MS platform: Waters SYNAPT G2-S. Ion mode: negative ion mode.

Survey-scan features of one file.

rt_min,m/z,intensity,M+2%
12.71,379.156,3.6e2,-
12.73,236.961,3.6e2,-
12.73,228.009,3.5e2,-
12.76,409.261,5.0e2,-
12.78,353.199,7.7e2,-
12.78,160.018,4.6e2,-
12.80,491.357,3.6e2,-
12.91,439.249,1.0e3,-
12.91,178.051,4.7e2,-
12.96,357.158,3.7e2,-
12.96,325.108,3.5e2,-
13.00,695.539,5.8e2,-
13.00,213.015,3.8e2,-
13.02,465.301,5.5e2,-
13.08,179.071,3.6e2,-
13.08,424.982,3.4e2,-
13.16,381.229,5.2e2,-
13.22,439.377,6.9e2,-
13.22,397.224,5.2e2,-
13.22,297.151,3.3e2,-
13.26,200.985,8.1e2,-
13.26,129.976,7.6e2,-
13.26,454.968,6.0e2,-
13.26,279.163,5.2e2,-
13.28,135.971,1.0e3,-
13.28,266.150,6.2e2,-
13.28,214.983,5.1e2,-
13.29,199.996,6.5e4,-
13.29,321.042,4.1e4,4
13.29,422.980,4.0e4,10
13.29,438.954,2.4e4,16
13.29,207.994,1.3e4,-
13.29,353.032,1.1e4,-
13.29,337.037,9.8e3,-
13.29,213.975,7.4e3,-
13.29,200.995,7.3e3,-
13.29,215.991,7.2e3,-
13.29,400.998,6.9e3,-
13.29,173.998,5.8e3,-
13.29,134.894,5.3e3,-
13.29,438.975,4.5e3,-
13.29,470.942,3.8e3,-
13.29,320.034,3.6e3,-
13.29,454.948,3.4e3,-
13.29,205.978,2.9e3,-
13.29,160.018,2.8e3,-
13.29,349.000,2.5e3,-
13.29,258.991,2.5e3,-
13.29,199.007,2.5e3,-
13.29,166.000,2.3e3,-
13.29,231.014,2.2e3,-
13.29,268.036,1.8e3,-
13.29,416.992,1.4e3,-
13.29,418.023,1.4e3,-
13.29,351.052,1.4e3,-
13.29,352.024,1.3e3,-
13.29,121.029,1.0e3,-
13.29,280.972,9.3e2,-
13.29,149.995,8.5e2,-
13.29,168.989,7.6e2,-
13.29,358.997,5.7e2,-
13.29,117.929,5.0e2,-
13.29,378.009,4.6e2,-
13.31,112.985,7.3e3,-
13.31,180.973,3.0e3,-
13.31,484.867,1.8e3,-
13.31,500.840,8.2e2,-
13.31,238.931,8.0e2,-
13.31,571.285,6.6e2,-
13.31,599.316,4.6e2,-
13.31,390.879,4.2e2,-
13.34,192.928,3.2e3,-
13.34,242.943,8.3e2,-
13.36,174.956,3.6e4,-
13.36,304.913,2.4e4,-
13.36,322.885,1.0e4,-
13.36,130.966,7.6e3,-
13.36,319.888,2.0e3,-
13.36,189.931,7.9e2,-
13.39,145.942,3.5e2,-
13.41,164.927,6.8e2,-
13.41,450.841,6.8e2,-
13.44,312.855,4.3e2,-
13.46,294.830,4.9e2,-
13.48,466.813,1.3e3,-
13.48,310.856,1.2e3,-
13.49,199.996,6.6e3,-
13.49,326.829,1.5e3,62
13.49,422.980,1.1e3,-
13.49,160.842,8.6e2,-
13.49,200.995,8.2e2,-
13.49,162.839,7.3e2,-
13.49,321.042,7.2e2,-
13.49,456.784,6.8e2,-
13.49,187.941,5.5e2,-
13.49,215.002,5.4e2,-
13.49,438.953,5.1e2,-
13.49,388.871,5.0e2,-
13.49,173.997,4.5e2,-
13.49,318.889,4.5e2,-
13.49,126.881,4.1e2,-
13.49,486.782,4.0e2,-
13.49,219.845,3.7e2,-
13.49,538.740,3.7e2,-
13.49,218.868,3.5e2,-
13.49,500.922,3.3e2,-
13.51,190.928,8.6e3,-
13.51,320.885,4.5e3,-
13.51,180.899,2.3e3,-
13.51,207.994,1.5e3,-
13.51,262.858,1.0e3,-
13.51,303.861,9.6e2,-
13.51,554.715,8.7e2,-
13.51,335.860,8.3e2,-
13.51,170.871,8.0e2,-
13.51,334.863,7.9e2,-
13.51,408.786,7.5e2,-
13.51,182.896,7.0e2,-
13.51,215.991,6.5e2,-
13.51,612.743,6.1e2,-
13.51,292.868,5.9e2,-
13.51,184.876,5.6e2,-
13.51,172.867,5.3e2,-
13.51,330.805,4.8e2,-
13.51,318.797,3.6e2,-
13.51,320.036,3.4e2,-
13.53,336.857,5.6e3,-
13.53,102.949,2.7e3,-
13.53,340.834,2.3e3,25
13.53,136.910,1.0e3,-
13.53,482.786,8.4e2,52
13.53,188.933,5.2e2,-
13.53,470.791,5.0e2,-
13.53,213.975,4.9e2,-
13.53,421.792,4.8e2,-
13.53,486.766,4.7e2,-
13.53,534.800,4.5e2,-
13.53,296.845,3.8e2,-
13.53,309.859,3.3e2,-
13.54,146.938,4.3e3,-
13.54,276.895,1.0e3,-
13.54,476.772,1.0e3,23
13.54,308.862,8.5e2,-
13.54,166.910,7.4e2,-
13.54,364.796,3.6e2,-
13.54,338.838,3.6e2,-
13.54,132.868,3.5e2,-
13.54,339.837,3.4e2,-
13.54,412.979,3.3e2,-
13.57,194.905,2.5e3,-
13.57,324.862,6.5e2,-
13.57,408.820,6.4e2,-
13.57,134.865,4.2e2,-
13.59,240.910,1.3e3,-
13.59,150.915,1.3e3,-
13.59,217.861,5.4e2,-
13.59,196.921,4.9e2,-
13.59,264.871,4.6e2,-
13.59,472.830,4.5e2,-
13.59,521.770,4.3e2,-
13.61,411.976,1.7e3,-
13.61,453.782,5.2e2,-
13.61,258.915,4.9e2,-
13.61,305.859,3.4e2,-
13.62,148.900,4.3e2,-
13.64,307.855,2.0e3,-
13.66,206.973,4.5e2,-
13.66,443.829,3.9e2,-
13.68,263.865,1.1e3,-
13.69,437.811,6.9e2,-
13.71,101.941,1.1e3,-
13.71,365.883,4.6e2,-
13.73,145.931,4.5e3,-
13.73,235.926,2.0e3,-
13.76,352.852,1.1e3,-
13.76,207.931,9.4e2,-
13.76,291.883,5.4e2,-
13.76,191.934,4.0e2,-
13.76,392.849,3.6e2,-
13.77,239.903,2.0e3,-
13.77,631.178,3.8e2,-
13.77,339.828,3.3e2,-
13.81,248.898,6.9e2,-
13.81,211.908,3.6e2,-
13.84,482.810,3.8e2,-
13.86,195.913,9.4e2,-
13.86,151.923,7.0e2,-
13.86,356.830,5.7e2,-
13.86,163.942,4.0e2,-
13.91,323.854,4.1e2,-
13.91,243.880,3.7e2,-
13.94,420.839,5.6e2,-
13.96,143.936,4.4e2,-
13.96,262.855,4.0e2,-
13.97,167.918,3.6e2,-
14.02,289.885,6.2e2,-
14.08,161.926,3.8e2,-
14.39,240.904,3.3e2,-
